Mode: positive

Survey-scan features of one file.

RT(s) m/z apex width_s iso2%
853 651.367 2.0e1 5 -
853 571.418 1.9e1 5 -
853 1577.629 1.6e1 3 -
853 806.316 7.1e1 7 -
853 741.870 6.6e1 4 -
853 714.415 5.6e1 4 -
853 1096.547 5.5e1 4 -
853 534.386 5.1e1 7 -
853 867.245 4.6e1 4 -
853 505.326 4.5e1 6 -
853 487.310 3.8e1 3 -
853 383.172 3.6e1 6 -
853 513.363 3.4e1 6 -
853 489.327 3.1e1 4 -
853 253.172 2.2e1 5 -
853 703.343 2.1e1 2 -
853 767.808 1.7e1 3 -
853 1421.786 1.7e1 4 -
854 667.326 9.1e1 6 -
854 649.357 4.3e1 6 -
854 505.313 3.8e1 6 -
854 726.845 1.6e1 6 -
854 385.671 7.2e1 6 -
855 831.215 3.8e1 3 76
855 145.957 1.7e1 4 -
855 869.236 4.7e1 4 -
855 1097.057 2.3e1 3 -
855 223.985 1.9e1 5 -
856 695.399 2.4e1 5 -
856 353.255 9.3e1 6 -
856 768.316 6.3e1 4 -
856 730.442 5.7e1 4 -
856 386.166 4.3e1 5 -
856 513.351 3.3e1 3 -
856 269.168 3.0e1 5 -
856 337.129 2.8e1 3 -
856 1146.589 1.7e1 4 -
857 769.318 5.7e1 4 -
857 561.288 3.9e1 4 -
857 798.466 2.2e1 7 -
857 386.661 1.6e1 3 -
857 184.983 6.6e1 11 -
857 631.362 2.4e1 5 -
858 673.374 7.4e1 4 -
858 565.364 5.3e1 3 -
858 582.369 4.9e1 5 -
858 245.216 3.7e1 3 -
858 264.228 3.4e1 4 -
858 167.106 3.3e1 4 -
858 640.375 1.8e1 4 -
859 383.232 7.3e1 5 -
859 574.361 4.7e1 2 -
859 317.200 4.5e1 3 -
859 145.960 2.4e1 5 -
859 343.209 2.2e1 4 -
859 639.353 1.8e1 4 -
859 143.962 6.2e1 16 -
859 674.360 2.6e1 3 -
859 100.014 1.7e1 8 -
860 186.979 3.1e1 7 -
860 113.020 3.1e1 6 -
860 233.144 2.0e1 4 -
861 284.900 2.3e1 8 -
861 182.964 4.2e1 9 -
862 337.254 2.9e1 3 -
862 313.892 1.5e1 4 -
862 417.223 2.7e1 4 -
862 245.873 2.0e1 4 -
862 313.248 1.5e1 4 -
863 540.161 3.7e1 5 -
863 966.435 1.5e1 3 -
864 139.989 7.7e1 18 -
864 443.298 1.7e1 3 -
864 480.425 1.7e1 9 -
864 271.083 5.5e1 4 -
864 552.505 2.0e1 2 -
865 184.983 6.8e1 11 -
865 100.013 1.7e1 5 -
866 965.437 4.6e1 4 -
866 578.146 2.1e1 4 -
866 449.225 4.7e1 6 -
866 639.077 3.9e1 6 -
866 145.954 2.4e1 3 -
866 417.210 2.4e1 4 -
866 592.543 1.7e1 6 -
867 1021.348 2.6e1 4 -
867 115.968 2.8e1 16 -
867 633.363 2.7e1 4 -
867 616.344 1.9e1 3 -
867 564.499 1.5e1 4 -
868 641.074 2.1e1 11 -
868 917.424 2.0e1 4 -
868 634.584 1.5e1 4 -
869 367.171 5.2e1 3 -
869 613.173 3.3e1 12 -
869 538.161 1.5e1 5 -
869 352.304 6.7e1 3 -
869 374.287 2.3e1 4 -
870 449.236 3.7e1 3 -
870 537.148 3.3e1 9 -
870 113.019 3.0e1 13 -
870 291.596 2.4e1 7 -
870 527.196 2.0e1 6 -
870 312.250 5.3e1 12 -
870 580.539 1.8e1 9 -
870 269.089 1.7e1 11 -
871 143.965 4.4e1 5 -
871 966.439 4.2e1 6 -
871 271.586 2.7e1 10 -
871 417.223 2.5e1 4 -
871 520.438 1.9e1 6 -
871 615.164 1.5e1 4 -
871 337.261 2.9e1 7 -
871 687.068 1.9e1 7 -
871 508.462 1.6e1 5 -
871 538.506 1.6e1 6 -
872 290.600 5.7e1 15 -
872 511.193 3.8e1 8 -
872 685.072 3.4e1 5 -
872 502.190 2.9e1 10 -
872 484.231 2.3e1 8 -
872 291.097 2.1e1 9 -
872 639.076 4.0e1 9 -
872 599.364 1.7e1 4 -
873 1021.370 7.0e1 11 -
873 1023.378 3.8e1 3 -
873 527.201 3.4e1 3 -
873 987.429 7.1e1 12 -
873 270.590 4.5e1 13 -
873 433.213 2.9e1 8 -
873 115.971 2.4e1 7 -
873 271.582 2.3e1 6 -
874 271.084 8.3e1 12 -
874 606.550 2.2e1 4 -
874 511.705 2.2e1 6 -
874 483.238 8.2e1 10 -
874 966.452 5.2e1 12 -
874 520.463 1.6e1 5 -
875 312.246 6.5e1 8 -
875 245.878 1.9e1 6 -
876 540.153 7.8e1 18 -
876 139.987 7.4e1 3 -
876 140.998 4.6e1 6 -
876 968.455 2.8e1 8 -
876 947.441 2.4e1 3 -
876 552.502 1.8e1 5 -
876 100.019 1.6e1 7 -
876 450.245 1.6e1 3 -
876 1021.353 4.1e1 7 -
876 578.521 2.1e1 4 -
877 524.480 1.8e1 4 -
877 257.258 8.4e1 5 -
877 352.302 5.4e1 3 -
877 578.166 2.4e1 4 -
877 100.014 1.8e1 11 -
878 484.245 1.8e1 6 -
878 457.200 1.7e1 4 -
878 967.456 4.4e1 4 -
878 1024.392 2.3e1 8 -
878 687.063 1.9e1 4 -
878 596.584 1.6e1 7 -
879 594.545 2.4e1 5 -
879 115.966 2.0e1 7 -
879 721.317 5.8e1 4 -
879 639.059 4.0e1 6 -
879 1023.373 3.2e1 8 -
879 1141.434 2.8e1 3 -
879 604.538 1.8e1 3 -
880 724.311 8.1e1 3 -
880 388.121 5.0e1 4 -
880 368.604 3.0e1 4 -
880 497.277 2.7e1 7 -
880 511.182 1.6e1 3 -
880 449.231 6.5e1 5 -
880 989.446 3.2e1 13 -
880 968.475 2.2e1 6 -
880 580.537 1.7e1 5 -
881 617.379 3.9e1 5 -
881 101.075 3.3e1 26 -
881 383.162 2.1e1 5 -
881 615.351 2.0e1 4 -
881 467.250 8.7e1 7 -
881 726.417 8.4e1 6 -
881 354.317 3.3e1 2 -
881 506.433 2.2e1 5 -
881 1025.385 2.0e1 5 -
881 616.354 1.5e1 5 -
882 600.377 4.2e1 3 -
882 547.361 2.9e1 4 -
882 494.442 2.3e1 10 -
882 284.894 2.0e1 3 -
882 593.536 1.7e1 3 -
882 271.587 1.7e1 4 -
883 304.956 2.9e1 11 -
883 536.485 2.2e1 6 -
883 290.601 2.3e1 4 -
883 546.455 2.0e1 4 -
883 527.198 1.9e1 6 -
883 544.169 1.6e1 8 -
883 286.893 1.5e1 6 -
